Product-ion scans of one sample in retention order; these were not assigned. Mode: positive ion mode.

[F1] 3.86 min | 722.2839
strong (>30%): 299.1388 418.1433 419.1498
medium (5-30%): 118.9919 130.0684 153.0936 167.1164 235.1424 262.8315 287.1330 300.1552 301.1474 406.1397 407.1490 412.7586 454.1868 454.2644 485.2531 533.1440 548.9645 557.6083 567.0181 585.6909 600.7834 603.1957 616.2469 619.8162 627.3201 637.0111 644.0080 655.2178 699.3967 704.2926 705.2950 707.2321 720.3788

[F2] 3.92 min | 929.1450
strong (>30%): 308.1251 644.0110
medium (5-30%): 130.0642 208.8912 219.1375 272.1218 309.1269 311.1201 322.1739 326.1294 327.1413 358.1923 380.1414 387.2183 402.8705 412.1903 436.9499 468.2043 480.7590 586.2584 586.6340 623.5624 630.9854 645.0130 688.1488 791.1580 812.5469 824.8245 850.3018 851.2806 855.5676 922.6017 924.0906 925.8571 927.1124 927.2106

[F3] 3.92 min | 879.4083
strong (>30%): 308.1252
medium (5-30%): 309.1278 326.1339 593.2592 594.2640
weak (<5%): 870.7313

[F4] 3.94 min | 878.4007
strong (>30%): 308.1266
medium (5-30%): 135.0041 209.0954 226.9655 237.1344 241.2332 309.1249 326.1390 435.0002 571.2637 593.2618 594.2764 602.2511 733.1208 794.9045 842.2206 859.4679
weak (<5%): 102.0556 126.0263 252.8564 272.9788 338.1836 343.1905 344.1996 400.1491 425.2216 435.2004 502.3300 551.3076 595.2828 663.3141 668.3033 668.4053 732.4298 782.7436 815.2232

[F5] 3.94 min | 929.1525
strong (>30%): 308.1284 644.0097
medium (5-30%): 86.0943 120.0765 143.0452 216.0982 219.0762 305.1758 309.1342 326.1345 329.1338 334.8536 374.2164 410.2737 464.6673 486.6699 552.3494 560.8099 611.0129 645.0368 657.2620 680.2808 719.6643 769.6972 770.8266 782.6192 785.6046 791.7412 807.4745 845.2775 856.9575 876.0811 883.6318 911.9866 915.1647 918.7443

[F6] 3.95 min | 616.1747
strong (>30%): 477.9917 559.1687 616.1727
medium (5-30%): 102.8822 162.0587 207.9856 227.9229 244.9290 245.9971 250.9088 269.9336 270.0074 271.9348 292.9125 329.1912 345.3143 373.9673 378.7697 413.9594 415.9785 424.2441 446.8581 478.7264 495.8547 528.4464 532.6974 534.7928 535.9985 539.9037 540.0110 541.0052 555.0085 557.1786 573.1352 579.0050 588.7963

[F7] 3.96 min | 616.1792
strong (>30%): 286.9348 616.1746
medium (5-30%): 145.0076 166.0727 182.8943 186.9677 227.9280 228.9150 241.1360 248.9218 254.1379 274.9340 287.9423 289.9451 291.0135 302.1382 313.1561 332.9428 350.0343 351.9597 365.3161 372.9390 393.9629 429.9777 455.9804 475.9794 477.5355 478.0014 481.1057 514.8729 530.7616 540.0024 544.1664 556.9848 558.0225 558.1578

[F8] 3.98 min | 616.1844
strong (>30%): 540.0040 558.1772 616.1825
medium (5-30%): 90.9740 120.9893 165.1622 184.9716 199.8222 215.1749 226.9825 227.1002 246.9824 263.9458 271.0917 285.9488 289.9417 290.9271 312.8845 328.9057 330.0237 333.9511 338.9527 358.8632 370.9502 388.1998 393.9761 395.9548 404.8246 414.9540 416.9079 431.9917 472.9700 475.9881 498.1536 557.1630 592.9918

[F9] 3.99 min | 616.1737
strong (>30%): 616.1728
medium (5-30%): 186.9656 232.1349 240.9324 244.9215 249.9042 254.9243 266.9296 267.9396 274.9330 285.9493 299.1372 308.1309 348.1278 351.9643 368.9885 372.9531 373.3084 393.9688 408.2096 414.9539 431.8802 453.2546 474.9156 477.9893 494.8660 501.1513 529.7936 540.0139 548.8765 556.1862 558.0104 558.1808 579.2291 613.3222 614.1842

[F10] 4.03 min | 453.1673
strong (>30%): 453.1660
medium (5-30%): 135.0055 244.9042 256.2131 276.9417 278.8177 291.1935 339.1605 366.8409 424.1370 451.3187
weak (<5%): 272.8763 279.7219 412.1722

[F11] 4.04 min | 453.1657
strong (>30%): 453.1661
medium (5-30%): 98.9899 219.2078 228.9356 263.2267 276.8219 288.7889 334.8353 341.2248 356.2439 410.9611 435.1507

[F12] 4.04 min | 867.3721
strong (>30%): 453.1701 455.1626
medium (5-30%): 120.0788 143.0518 194.9422 252.7980 292.8279 437.1950 438.1786 453.1215 454.1738 511.0266 528.1987 547.9689 647.6207 647.6874 702.5239 741.0483 744.8279 747.3687 807.1514
weak (<5%): 139.0502 286.8423 339.1482 448.8423 576.8528 579.0117 580.1328 599.1608 644.0126 657.0404 667.3594 671.5765 674.7303 747.3305 761.0413

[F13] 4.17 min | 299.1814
strong (>30%): 95.0863 125.0600 158.0960 161.1347 196.1287 212.1386 225.0970 235.2931 257.2612 263.2020 265.0208 268.2628 282.2689

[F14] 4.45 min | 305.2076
strong (>30%): 305.2089
medium (5-30%): 143.0445 212.2348 261.1441 268.7144 281.0747 285.2463 289.2094 299.8918
weak (<5%): 178.8875 254.8547 279.2297

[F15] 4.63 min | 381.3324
strong (>30%): 381.3289
medium (5-30%): 127.0931 194.9314 215.1907 269.1648 321.2346 379.1609
weak (<5%): 314.1768 363.3294

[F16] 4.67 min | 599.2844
strong (>30%): 313.1522
medium (5-30%): 200.9317 238.1068 245.7842 255.0926 267.7711 305.2379 314.1585 315.1391 344.8194 423.0683 433.7005 477.3237 487.2301 488.7249 505.1138 539.2885 566.3731 595.9176 596.5979 597.3109 597.3751
weak (<5%): 299.1356 417.2217 551.2820

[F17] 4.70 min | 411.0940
strong (>30%): 411.0972
medium (5-30%): 276.9236
weak (<5%): 80.9505 82.9439 127.9807 167.0873 169.0530 175.1504 216.9250 276.1944 331.2072 341.1935 342.8796 358.0645 359.2426 371.1555 371.7686 387.2876

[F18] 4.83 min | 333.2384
strong (>30%): 333.2405
medium (5-30%): 91.0566 130.0155 149.1291 194.0626 231.2140 240.2682 241.0919 241.2845
weak (<5%): 92.0565

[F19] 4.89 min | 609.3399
strong (>30%): 609.3375
medium (5-30%): 278.2329 358.2234 568.2466
weak (<5%): 267.1039 279.1650 281.2458 287.1566 373.2118 427.7947 431.1099 470.8187 473.1219 491.0781 495.7370 509.1067 509.1559 533.2822 537.8826 545.1658 545.1800 566.5500 578.3401 607.0886 607.3716 607.4650

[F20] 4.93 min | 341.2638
strong (>30%): 341.2656
medium (5-30%): 85.1012 111.1152 121.1019 131.9350 143.1598 179.1811 281.1698 291.1961 295.2575 298.2777 306.8528 321.2075 339.2470
weak (<5%): 177.1617 243.0451 323.1331 324.3275 338.8539

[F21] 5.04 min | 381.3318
strong (>30%): 381.3291
medium (5-30%): 90.9713 107.9653 193.1937 212.9760 246.9310 275.0812 307.2574 341.1776 363.3187 378.2517 379.2736
weak (<5%): 82.9441 328.8836 343.2053 347.2861 365.3097

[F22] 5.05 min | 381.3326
strong (>30%): 381.3279
medium (5-30%): 111.1162 129.0463 243.0880 293.1371 320.7003 323.2023 343.2561 363.0271 377.9507 379.2993
weak (<5%): 281.0610 299.1272 307.2894 321.2520 322.9895 363.3151

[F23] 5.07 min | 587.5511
strong (>30%): 587.5492
medium (5-30%): 115.1095 124.0888 166.0582 172.8819 273.1771 283.1761 299.1112 346.2129 351.1678 393.9714 397.8533 421.2968 438.2173 451.2682 453.0469 456.9377 459.2181 461.3361 530.2742 533.3154 546.4038 548.2879 551.1302 567.5286 581.2111 585.4667
weak (<5%): 522.4628

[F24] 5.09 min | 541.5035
strong (>30%): 138.9014 187.1330 198.0567 247.2428 280.1188 281.8158 285.1340 287.1627 300.8261 311.2912 314.8602 319.2517 337.1924 341.1811 344.7212 347.8182 352.9637 371.2911 423.1833 428.2401 429.2232 439.2965 480.1488 481.2602 481.3334 484.2973 486.1146 487.1029 502.3116 504.0615 504.4539 505.2109 522.9123 523.5040 527.3337 538.3759

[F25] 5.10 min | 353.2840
strong (>30%): 313.2894 331.3028
medium (5-30%): 77.0056 79.0221 97.1051 99.0630 100.0636 109.0957 113.0263 113.0736 131.0880 167.1425 179.1799 181.0840 182.0798 195.1681 218.9191 223.1950 226.1734 253.1269 258.8626 281.9550 295.2823 297.1129 298.2122 305.1756 314.2993 317.2165 318.2858 332.3036 334.2302 335.2961 336.2980 337.3010 349.3086 353.2816

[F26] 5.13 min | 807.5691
strong (>30%): 184.0724 807.5731
medium (5-30%): 185.0748 186.0739 804.5455 805.5546
weak (<5%): 745.4886

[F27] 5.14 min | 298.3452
strong (>30%): 298.3448
medium (5-30%): 111.1165 127.0789 181.1542 253.2429 254.2533 256.2743 257.1245 257.2663 270.0597 281.2561
weak (<5%): 271.1466

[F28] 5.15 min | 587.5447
strong (>30%): 587.5479
medium (5-30%): 85.0281 159.1197 175.0743 191.0192 207.1021 219.0063 223.1677 246.0576 275.1972 276.8407 277.2140 299.1456 302.8113 307.1489 342.2075 345.7612 346.8117 367.1539 368.1908 387.3193 417.3013 459.3573 474.2234 474.9397 487.2723 490.7696 527.3304 539.1700 547.3268 547.3868 557.9960 585.2595 585.4000 586.0440
weak (<5%): 197.2412

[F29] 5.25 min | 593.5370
strong (>30%): 575.5211 593.5306
medium (5-30%): 109.1002 136.1263 165.0361 191.1784 225.9781 245.2250 261.2220 289.1718 303.0141 313.3038 314.2893 335.3012 345.2391 360.1763 360.2307 361.2302 401.2941 408.3136 408.3632 422.3659 425.1951 463.3725 466.4073 490.3463 549.7320 576.4411 576.5078 576.5618 590.9212
weak (<5%): 200.8585 356.0736 457.3995 470.4125 521.2031

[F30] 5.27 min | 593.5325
strong (>30%): 575.5245 593.5314
medium (5-30%): 147.1204 191.1369 238.1434 245.2309 276.2003 277.2169 279.2400 310.2314 313.2814 339.1635 340.3477 341.2380 424.3616 493.2642 555.0404 576.5198 577.5507 590.5703 591.3692 591.4194
weak (<5%): 163.1449 183.9966 189.1279 197.1815 225.1989 295.0867 295.2881 313.3152 316.7574 401.3516 449.3835 536.3699 590.4192 590.7114

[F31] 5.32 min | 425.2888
strong (>30%): 425.2844
medium (5-30%): 113.0593 139.0687 245.1202 275.2373 308.8836 384.1642
weak (<5%): 218.9224 256.9147 258.8138 305.1815 309.0665 315.1297 385.1756 386.2515

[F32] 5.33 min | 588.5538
strong (>30%): 588.5518
medium (5-30%): 256.8153 299.1422 310.3047 323.1559 409.8519 477.4276 494.3979 532.3857 549.3158 549.7454 553.4421 555.4274 573.1558 585.4008 586.4362
weak (<5%): 125.1302 177.0833 189.1472 191.1456 210.0207 210.9702 244.0528 343.1931 429.4386 431.2224 457.3117 465.2448 479.3288 493.3204 506.9092 523.2001 529.1357 547.2799 553.0728 577.3672

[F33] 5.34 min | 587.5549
strong (>30%): 587.5520
weak (<5%): 97.1031 165.0689 176.0802 178.1313 205.0281 254.1075 277.2114 307.1889 318.8862 343.1360 347.1385 388.2832 411.9771 413.2708 435.3468 445.1081 463.3336 473.3409 478.3379 491.2990 523.9158 524.7347 533.3226 549.3217 554.3647 558.0206 565.3041 584.3422 584.4118 585.2655 585.3255 585.4254 585.6658

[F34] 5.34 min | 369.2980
strong (>30%): 369.2953
medium (5-30%): 95.0891 101.0215 152.9450 175.0905 183.1339 207.9948 232.0306 275.2708 282.9906 325.2160
weak (<5%): 284.7830

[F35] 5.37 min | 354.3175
strong (>30%): 313.2935 331.2996 332.3056
medium (5-30%): 75.0208 76.0251 95.0171 111.1123 113.0766 117.0695 127.0930 129.0733 131.0875 137.1389 141.1058 145.1047 147.0858 148.0832 149.0995 159.1167 167.1806 169.1504 195.2008 197.0849 261.1947 262.2193 264.2581 264.9455 290.8966 295.2844 296.2857 314.2923 315.2895 339.2306 349.3037 352.3534 354.3129

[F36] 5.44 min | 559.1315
strong (>30%): 559.1330
medium (5-30%): 281.1744 301.2108
weak (<5%): 133.0886 171.1142 178.0368 223.0645 225.0715 227.0623 267.0001 279.1558 282.0469 283.2800 284.2592 301.0624 302.2159 319.2350 335.2243 337.2311 338.2094 339.2467 353.2645 356.0607 357.0750 358.0699 371.0977 374.0802 430.0062 437.7966 444.3945 543.3384 543.4084 556.3329 557.3192 557.3784 557.4275

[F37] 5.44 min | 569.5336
strong (>30%): 569.5332
medium (5-30%): 551.5204 552.5228
weak (<5%): 77.0065 113.0819 116.0678 129.0722 182.1165 191.1070 197.1744 225.1804 281.2961 282.2762 283.2809 284.2947 298.1948 299.2403 299.3088 309.3166 310.3120 311.2896 317.0184 317.2501 327.3331 328.3423 384.1755 527.3184 532.4341 535.3324 553.5244 566.3989 566.5560 567.2854 567.3326 567.3986 567.5728

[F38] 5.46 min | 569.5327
strong (>30%): 569.5305
medium (5-30%): 282.2964 283.2719 300.3097 310.3083 311.3082 318.2497 329.3425 515.3164 549.4631 553.5090 566.5696 567.4055 567.5691
weak (<5%): 129.0735 142.0846 185.1341 235.2033 260.2141 267.1253 282.2755 295.2837 301.3076 310.1352 313.3229 314.3004 397.2440 404.3653 421.2264 510.4303 511.3025 523.2311 533.2220 547.1832 551.5063 552.5212

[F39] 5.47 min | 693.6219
strong (>30%): 693.6138
medium (5-30%): 239.9643 242.8448 247.1649 294.9955 302.0782 302.7892 304.0459 327.3067 331.3134 333.2795 334.1652 378.3603 395.1724 417.8987 439.3085 469.3345 501.2954 519.2547 525.0988 525.9026 581.2827 589.1471 626.5253 629.1107 634.4293 638.3140 644.4041 657.4133 659.3599 659.4321 661.2634 675.5981 676.6087 690.4870 691.5181

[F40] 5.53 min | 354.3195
strong (>30%): 117.0752 331.3026 354.3197
medium (5-30%): 77.0019 83.0859 95.0154 99.0603 99.9116 123.0476 129.0750 130.0720 131.0868 135.0874 141.1604 162.0973 184.0702 201.9114 253.2896 285.0655 295.2831 296.2882 303.2797 313.2915 314.1461 314.2932 317.3203 319.2766 330.7107 331.2257 332.3040 333.3027 334.7875 349.3064
weak (<5%): 83.0200 167.1808 314.8749

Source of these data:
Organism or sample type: Homo sapiens
MS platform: maXis
Preparation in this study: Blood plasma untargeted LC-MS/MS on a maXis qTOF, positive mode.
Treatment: probe drugs (omeprazole, dextromethorphan, caffeine, midazolam)
Clinical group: after antibiotics
Time: 030 min after dosing
Material: blood plasma
Method: LC-MS/MS positive mode maXis
Dataset: INN - Drug Metabolism Blood
